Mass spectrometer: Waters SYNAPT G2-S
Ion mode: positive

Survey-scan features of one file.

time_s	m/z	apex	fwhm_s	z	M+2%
96	513.3513	2.1e3	8	-	-
97	754.0491	2.8e3	63	-	-
97	663.4537	2.5e3	15	-	-
97	714.5370	2.4e3	7	-	-
97	350.1985	2.2e3	8	-	-
97	1078.8178	2.1e3	20	-	-
97	385.2030	2.1e3	9	-	-
98	452.2822	2.6e3	8	-	-
98	397.2046	2.4e3	5	-	-
98	384.2194	2.4e3	5	-	-
99	365.1928	3.1e3	15	-	-
99	353.1764	2.4e3	14	-	-
100	673.3733	2.6e3	12	-	-
100	665.5094	2.4e3	9	-	-
102	365.2065	4.3e3	24	-	-
102	311.2571	2.3e3	12	-	-
102	333.1713	2.3e3	6	-	-
102	394.2221	2.0e3	11	-	-
103	327.2185	3.4e3	6	-	-
106	365.2794	2.8e3	10	-	-
106	423.1984	2.6e3	19	-	-
106	492.8627	2.3e3	16	-	-
107	390.2135	2.3e3	21	-	-
107	401.2212	2.3e3	19	-	-
107	444.4030	2.0e3	8	-	-
108	369.2339	2.8e3	7	-	-
108	428.2852	2.2e3	6	-	-
108	132.9686	2.0e3	7	-	-
108	459.3052	2.0e3	8	-	-
108	219.1363	2.0e3	8	-	-
108	525.2885	2.0e3	7	-	-
110	299.1905	2.6e3	29	-	-
110	298.8731	2.2e3	11	-	-
111	392.8155	2.3e3	41	-	-
111	511.3173	2.2e3	9	-	-
113	714.5395	2.5e3	10	-	-
